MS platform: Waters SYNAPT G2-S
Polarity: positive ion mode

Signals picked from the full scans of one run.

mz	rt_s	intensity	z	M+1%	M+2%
172.095	419	2.5e3	-	-	-
104.107	428	2.2e3	-	-	-
651.467	428	2.2e3	-	-	-
303.143	428	2.1e3	-	-	-
277.216	431	2.5e3	-	-	-
133.068	431	2.3e3	-	-	-
426.218	434	2.9e3	-	-	-
355.283	434	2.4e3	-	-	-
689.426	434	2.3e3	-	-	-
453.211	434	2.3e3	-	-	-
119.086	434	2.2e3	-	-	-
427.390	434	2.1e3	-	-	-
112.095	434	2.0e3	-	-	-
641.590	438	5.4e3	-	-	-
503.309	438	2.7e3	-	-	-
569.380	438	2.4e3	-	-	-
225.179	438	2.2e3	-	-	-
273.167	441	3.1e3	-	-	-
499.315	441	2.5e3	-	-	-
1112.673	441	2.0e3	-	-	-
656.530	448	2.3e3	-	-	-
254.248	448	2.2e3	-	-	-
717.464	448	2.1e3	-	-	-
785.488	448	1.9e3	-	-	-
242.284	451	2.4e3	-	-	-
367.333	451	2.3e3	-	-	-
565.388	454	2.5e3	-	-	-
363.310	454	2.4e3	-	-	-
210.159	454	2.2e3	-	-	-
632.396	457	2.8e3	-	-	-
327.229	457	2.7e3	-	-	-
310.235	457	2.2e3	-	-	-
584.474	457	2.2e3	-	-	-
513.323	460	3.0e3	-	-	-
596.509	460	2.0e3	-	-	-
226.216	463	2.3e3	-	-	-
328.176	467	2.3e3	-	-	-
302.248	467	2.1e3	-	-	-
536.402	473	2.1e3	-	-	-
727.951	479	2.4e3	-	-	-
104.107	479	2.2e3	-	-	-
240.171	483	2.4e3	-	-	-
224.128	486	3.1e3	-	-	-
719.946	486	2.6e3	-	-	-
441.324	486	2.6e3	-	-	-
280.099	486	2.0e3	-	-	-
123.044	486	2.0e3	-	-	-
654.603	489	2.8e3	-	-	-
279.232	489	2.2e3	-	-	-
119.086	496	2.2e3	-	-	-
693.622	499	4.7e3	-	-	-
174.128	499	2.6e3	-	-	-
756.534	499	2.2e3	-	-	-
754.619	502	2.3e3	-	-	-
289.253	505	2.1e3	-	-	-
312.168	508	2.4e3	-	-	-
271.153	511	2.5e3	-	-	-
780.634	515	4.1e3	1	51	-
449.287	515	2.2e3	-	-	-
455.339	518	2.7e3	-	-	-
333.147	518	2.2e3	-	-	-
119.086	518	2.0e3	-	-	-
610.184	521	2.7e3	-	-	-
626.421	521	2.1e3	-	-	-
519.379	525	2.8e3	-	-	-
267.158	525	2.6e3	-	-	-
578.420	525	2.5e3	-	-	-
548.394	525	2.5e3	-	-	-
714.474	525	2.4e3	-	-	-
135.117	525	2.1e3	-	-	-
435.393	528	3.1e3	-	-	-
735.986	528	2.4e3	-	-	-
225.179	528	2.4e3	-	-	-
738.648	528	2.3e3	-	-	-
555.355	528	2.3e3	-	-	-
367.334	528	2.2e3	-	-	-
680.618	528	2.2e3	-	-	-
385.234	531	2.6e3	-	-	-
645.902	537	2.4e3	-	-	-
546.397	537	2.2e3	-	-	-
499.315	537	2.2e3	-	-	-
557.848	537	2.0e3	-	-	-
561.449	540	3.6e3	-	-	-
521.456	540	3.3e3	-	-	-
133.068	540	2.4e3	-	-	-
186.185	540	2.2e3	-	-	-
650.968	540	2.0e3	-	-	-
548.394	543	2.2e3	-	-	-
610.384	543	2.1e3	-	-	-
97.076	550	3.0e3	-	-	-
195.149	550	2.5e3	-	-	-
226.216	550	2.3e3	-	-	-
341.265	554	2.7e3	-	-	-
603.437	557	4.1e3	-	-	-
132.102	557	2.6e3	-	-	-
587.463	557	2.5e3	-	-	-
638.608	560	5.5e3	-	-	-
1068.647	560	2.2e3	-	-	-
301.218	566	4.4e3	-	-	-
538.539	566	4.1e3	-	-	-
509.457	566	3.6e3	-	-	-
393.209	566	2.3e3	-	-	-
516.303	569	6.0e3	-	-	-
547.470	569	3.5e3	-	-	-
339.289	569	2.6e3	-	-	-
548.612	575	3.1e3	-	-	-
722.503	578	4.3e3	-	-	-
750.519	578	3.5e3	-	-	-
536.613	578	3.2e3	-	-	-
121.101	578	2.3e3	-	-	-
735.986	578	2.3e3	-	-	-
731.491	583	3.6e3	-	-	-
561.449	583	2.6e3	-	-	-
254.248	583	2.5e3	-	-	-
799.557	583	2.5e3	-	-	-
749.038	586	2.5e3	-	-	-
289.253	586	2.2e3	-	-	-
533.455	589	2.6e3	-	-	-
555.358	589	2.6e3	-	-	-
280.263	589	2.3e3	-	-	-
604.440	589	2.3e3	-	-	-
548.394	589	2.2e3	-	-	-
717.465	589	2.1e3	-	-	-
559.517	592	6.5e3	1	42	-
365.161	592	2.5e3	-	-	-
676.422	592	2.3e3	-	-	-
427.283	592	2.3e3	-	-	-
587.464	595	3.2e3	-	-	-
121.966	595	2.5e3	-	-	-
279.232	595	2.1e3	-	-	-
740.567	598	2.5e3	-	-	-
421.334	598	2.1e3	-	-	-
471.330	598	2.0e3	-	-	-
513.324	601	2.6e3	-	-	-
355.283	601	2.3e3	-	-	-
641.590	601	2.1e3	-	-	-
575.490	604	3.9e3	-	-	-
118.123	607	3.0e3	-	-	-
584.474	607	2.1e3	-	-	-
594.946	607	2.0e3	-	-	-
677.474	612	3.4e3	-	-	-
104.107	612	2.4e3	-	-	-
95.086	612	2.2e3	-	-	-
603.908	612	2.1e3	-	-	-
535.469	615	2.9e3	-	-	-
661.493	618	2.5e3	-	-	-
277.217	618	2.1e3	-	-	-
240.171	618	2.1e3	-	-	-
262.113	621	3.8e3	-	-	-
172.095	621	2.6e3	-	-	-
540.446	621	2.3e3	-	-	-
186.185	621	2.2e3	-	-	-
280.098	621	2.1e3	-	-	-
575.466	624	3.4e3	-	-	-
563.404	624	2.7e3	-	-	-
491.455	624	2.4e3	-	-	-
727.951	624	2.2e3	-	-	-
601.875	627	2.9e3	-	-	-
655.469	627	2.7e3	-	-	-
360.324	627	2.4e3	-	-	-
632.396	627	2.2e3	-	-	-
656.533	627	2.2e3	-	-	-
533.340	630	2.5e3	-	-	-
261.148	630	2.3e3	-	-	-
333.147	630	2.2e3	-	-	-
344.228	633	2.4e3	-	-	-
327.078	633	2.4e3	-	-	-
673.487	636	2.8e3	-	-	-
152.989	636	2.3e3	-	-	-
519.376	636	2.2e3	-	-	-
578.419	636	2.1e3	-	-	-
682.634	641	2.4e3	-	-	-
736.492	641	2.1e3	-	-	-
906.686	644	2.4e3	-	-	-
749.463	644	2.2e3	-	-	-
617.451	647	3.5e3	-	-	-
367.333	647	2.5e3	-	-	-
687.202	650	2.8e3	-	-	-
565.855	650	2.7e3	-	-	-
579.863	650	2.3e3	-	-	-
363.310	650	2.1e3	-	-	-
471.330	650	2.1e3	-	-	-
717.508	650	2.0e3	-	-	-
511.327	653	2.4e3	-	-	-
996.604	653	2.0e3	-	-	-
336.129	656	2.8e3	-	-	-
555.356	659	2.5e3	-	-	-
670.449	662	2.6e3	-	-	-
628.955	662	2.5e3	-	-	-
310.236	662	2.4e3	-	-	-
494.566	662	2.3e3	-	-	-
548.393	665	2.7e3	-	-	-
327.229	665	2.7e3	-	-	-
661.483	665	2.5e3	-	-	-
623.888	665	2.4e3	-	-	-
540.446	665	2.3e3	-	-	-
472.287	670	3.0e3	-	-	-
150.027	670	2.6e3	-	-	-
980.593	670	2.3e3	-	-	-
182.063	673	2.9e3	-	-	-
977.777	673	2.3e3	-	-	-
474.863	676	2.6e3	-	-	-
521.455	676	2.3e3	-	-	-
139.087	679	2.7e3	-	-	-
577.368	679	2.6e3	-	-	-
661.495	679	2.3e3	-	-	-
95.086	679	2.1e3	-	-	-
121.966	682	2.2e3	-	-	-
149.133	682	2.2e3	-	-	-
331.215	682	2.2e3	-	-	-
617.886	685	2.6e3	-	-	-
302.248	685	2.3e3	-	-	-
133.068	688	2.3e3	-	-	-
727.951	688	2.2e3	-	-	-
489.314	691	2.3e3	-	-	-
841.637	691	2.2e3	-	-	-
289.253	691	2.2e3	-	-	-
607.450	694	3.2e3	-	-	-
271.153	694	2.3e3	-	-	-
225.179	694	2.3e3	-	-	-
651.471	694	2.2e3	-	-	-
590.483	699	3.2e3	-	-	-
195.149	699	2.4e3	-	-	-
735.986	699	2.2e3	-	-	-
670.560	705	2.4e3	-	-	-
104.107	705	2.1e3	-	-	-
519.377	708	2.5e3	-	-	-
119.086	708	2.3e3	-	-	-
277.216	708	2.2e3	-	-	-
312.168	711	2.5e3	-	-	-
469.354	711	2.1e3	-	-	-
538.522	714	2.8e3	-	-	-
550.490	714	2.7e3	-	-	-
331.215	717	2.2e3	-	-	-
365.277	720	4.1e3	-	-	-
576.477	720	3.4e3	-	-	-
280.263	720	2.5e3	-	-	-
744.581	728	2.3e3	-	-	-
666.638	731	2.7e3	-	-	-
242.284	731	2.3e3	-	-	-
749.038	731	2.3e3	-	-	-
632.395	731	2.3e3	-	-	-
303.232	731	2.2e3	-	-	-
560.503	734	4.1e3	-	-	-
199.181	734	2.9e3	-	-	-
437.313	734	2.8e3	-	-	-
584.474	734	2.1e3	-	-	-
579.862	737	2.6e3	-	-	-
714.474	737	2.5e3	-	-	-
427.283	740	2.2e3	-	-	-
95.085	740	2.1e3	-	-	-
665.529	743	3.2e3	-	-	-
616.498	743	2.4e3	-	-	-
360.324	743	2.3e3	-	-	-
740.463	743	2.2e3	-	-	-
511.243	746	3.3e3	-	-	-
679.432	746	2.9e3	-	-	-
632.471	749	3.4e3	-	-	-
654.410	749	2.5e3	-	-	-
651.471	749	2.2e3	-	-	-
241.203	749	2.1e3	-	-	-
267.158	752	2.5e3	-	-	-
538.492	752	2.3e3	-	-	-
121.966	757	2.5e3	-	-	-
441.323	760	3.1e3	-	-	-
225.179	760	2.2e3	-	-	-
494.565	760	2.2e3	-	-	-
385.234	760	2.2e3	-	-	-
152.989	763	2.3e3	-	-	-
133.101	763	2.3e3	-	-	-
471.331	763	2.1e3	-	-	-
601.875	766	2.6e3	-	-	-
546.397	766	2.4e3	-	-	-
533.341	766	2.3e3	-	-	-
717.507	769	4.4e3	1	50	-
799.557	769	2.6e3	-	-	-
578.419	769	2.4e3	-	-	-
321.131	772	3.2e3	-	-	-
719.946	772	2.5e3	-	-	-
344.227	775	2.5e3	-	-	-
717.467	775	2.3e3	-	-	-
617.886	778	2.4e3	-	-	-
95.086	778	2.1e3	-	-	-
114.111	781	2.8e3	-	-	-
194.119	786	3.0e3	-	-	-
465.338	792	2.9e3	-	-	-
557.348	804	3.7e3	-	-	-
734.526	807	5.9e3	-	-	-
835.585	810	6.5e3	-	-	-
388.394	810	6.3e3	-	-	-
1140.819	810	5.4e3	-	-	-
857.602	810	5.1e3	-	-	-
1184.845	810	4.9e3	-	-	-
814.576	810	4.7e3	-	-	-
491.373	810	4.4e3	-	-	-
749.038	810	4.4e3	-	-	-
713.973	810	4.1e3	-	-	-
651.469	810	4.1e3	-	-	-
731.521	815	6.7e3	1	61	-
473.320	815	6.3e3	-	-	-
503.325	815	5.8e3	-	-	-
673.489	815	5.7e3	-	-	-
563.416	815	5.5e3	-	-	-
628.955	815	5.3e3	2	113	-
669.947	815	5.2e3	-	-	-
700.560	815	5.0e3	-	-	-
744.578	815	4.5e3	-	-	-
648.438	815	4.4e3	-	-	-
529.371	815	4.3e3	-	-	-
319.226	815	3.7e3	-	-	-
715.546	818	6.4e3	-	-	-
497.380	818	6.0e3	-	-	-
735.519	818	5.8e3	-	-	-
519.386	818	4.9e3	-	-	-
714.587	818	4.9e3	-	-	-
906.688	818	4.4e3	-	-	-
474.863	818	4.4e3	-	-	-
617.453	818	4.3e3	-	-	-
528.404	818	4.2e3	-	-	-
606.462	818	4.0e3	-	-	-
336.326	821	6.4e3	-	-	-
411.396	821	6.4e3	-	-	-
629.510	821	5.4e3	-	-	-
475.323	821	5.2e3	-	-	-
656.538	821	4.8e3	-	-	-
261.149	821	4.6e3	-	-	-
647.479	821	4.1e3	-	-	-
325.273	821	3.9e3	-	-	-
640.536	824	6.6e3	-	-	-
327.253	824	5.6e3	-	-	-
596.508	824	5.4e3	-	-	-
293.174	824	4.4e3	-	-	-
329.323	824	4.3e3	-	-	-
383.330	824	4.3e3	-	-	-
254.248	827	6.1e3	-	-	-
268.263	830	6.1e3	-	-	-
447.346	830	5.9e3	-	-	-
141.164	830	5.4e3	-	-	-
750.530	830	3.8e3	-	-	-
721.520	833	5.8e3	-	-	-
612.555	833	4.5e3	-	-	-
397.295	836	6.6e3	-	-	-
785.574	836	5.5e3	-	-	-
769.601	836	5.4e3	-	-	-
569.382	836	4.7e3	-	-	-
226.216	839	5.1e3	-	-	-
680.617	839	5.0e3	-	-	-
491.374	839	4.2e3	-	-	-
654.600	844	5.2e3	-	-	-
719.448	844	4.1e3	-	-	-
692.492	847	5.7e3	-	-	-
765.564	847	5.5e3	-	-	-
759.559	847	5.3e3	-	-	-
780.634	847	5.1e3	-	-	-
710.593	847	4.9e3	-	-	-
709.495	847	4.1e3	-	-	-
285.242	850	6.2e3	-	-	-
576.475	850	6.1e3	-	-	-
647.495	850	5.6e3	-	-	-
451.342	850	5.3e3	-	-	-
813.611	850	5.2e3	-	-	-
517.460	850	5.2e3	-	-	-
548.473	850	4.9e3	-	-	-
281.248	850	4.8e3	-	-	-
666.466	850	4.4e3	-	-	-
591.439	850	4.4e3	-	-	-
578.483	850	4.2e3	-	-	-
638.608	853	6.0e3	-	-	-
677.479	853	5.5e3	-	-	-
610.184	853	4.9e3	-	-	-
522.459	853	4.6e3	-	-	-
519.439	853	4.5e3	-	-	-
743.578	853	4.3e3	-	-	-
564.467	853	4.2e3	-	-	-
510.459	853	4.1e3	-	-	-
529.460	853	4.0e3	-	-	-
773.573	856	6.5e3	-	-	-
763.551	856	5.7e3	-	-	-
549.451	856	5.4e3	-	-	-
682.632	856	5.1e3	-	-	-
696.576	856	5.0e3	-	-	-
603.439	856	4.8e3	-	-	-
173.079	856	4.0e3	-	-	-
680.482	859	6.1e3	-	-	-
841.640	862	5.5e3	-	-	-
701.534	862	4.9e3	-	-	-
536.474	862	4.9e3	-	-	-
647.526	862	4.8e3	-	-	-
738.624	862	4.7e3	-	-	-
749.539	865	6.6e3	-	-	-
722.528	865	6.3e3	-	-	-
717.510	865	5.9e3	-	-	-
663.505	865	5.2e3	-	-	-
601.479	865	5.2e3	-	-	-
729.502	865	4.9e3	-	-	-
779.576	865	4.7e3	-	-	-
722.503	865	4.6e3	-	-	-
575.537	868	4.5e3	-	-	-
296.295	868	4.2e3	-	-	-
671.562	873	5.8e3	-	-	-
